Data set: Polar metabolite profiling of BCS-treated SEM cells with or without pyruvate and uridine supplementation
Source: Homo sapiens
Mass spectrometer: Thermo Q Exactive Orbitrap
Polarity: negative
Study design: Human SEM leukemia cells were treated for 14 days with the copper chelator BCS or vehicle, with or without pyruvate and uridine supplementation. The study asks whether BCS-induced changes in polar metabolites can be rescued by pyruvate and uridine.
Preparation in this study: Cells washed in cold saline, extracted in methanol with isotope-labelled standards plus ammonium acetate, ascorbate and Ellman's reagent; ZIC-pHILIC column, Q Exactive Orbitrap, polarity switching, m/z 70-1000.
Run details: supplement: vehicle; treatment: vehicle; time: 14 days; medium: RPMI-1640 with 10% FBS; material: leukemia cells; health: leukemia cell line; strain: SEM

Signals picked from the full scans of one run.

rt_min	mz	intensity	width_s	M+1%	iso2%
11.57	219.968	1.2e5	15	-	-
11.57	381.981	1.0e5	16	22	-
11.57	168.981	9.6e4	12	-	-
11.57	365.036	9.4e4	21	-	-
11.57	265.056	6.6e4	10	-	-
11.57	135.971	6.2e4	38	-	-
11.60	88.988	4.4e5	9	-	-
11.60	197.911	1.5e5	6	-	-
11.60	197.999	1.0e5	9	-	-
11.60	198.064	9.0e4	8	-	-
11.60	135.945	6.7e4	93	-	-
11.62	129.019	1.2e6	5	-	-
11.62	99.009	5.0e5	198	-	-
11.62	643.119	1.1e5	11	-	-
11.62	126.020	1.0e5	17	-	-
11.62	744.086	8.4e4	8	-	-
11.62	100.985	6.6e4	38	-	-
11.64	592.941	1.5e5	5	-	-
11.64	257.981	1.1e5	4	-	-
11.64	426.937	6.9e4	6	-	-
11.65	143.108	8.8e5	26	-	-
11.65	197.913	1.3e5	18	-	-
11.65	284.041	8.6e4	15	-	-
11.65	127.040	6.2e4	8	-	-
11.65	439.034	6.1e4	9	-	-
11.65	99.045	6.1e4	12	-	-
11.65	148.033	6.1e4	34	-	-
11.67	313.004	1.3e6	15	6	3
11.67	121.029	7.6e5	17	-	-
11.67	390.981	7.5e5	12	-	-
11.67	267.036	3.5e5	13	11	-
11.67	312.008	3.2e5	15	-	-
11.67	389.985	1.8e5	12	-	-
11.67	279.036	7.2e4	10	-	-
11.67	205.035	6.5e4	14	-	-
11.69	468.958	6.4e4	11	31	-
11.70	112.988	3.4e5	5	-	-
11.70	140.981	6.1e4	8	-	-
11.73	129.019	1.2e6	28	-	-
11.73	87.009	5.0e5	5	-	-
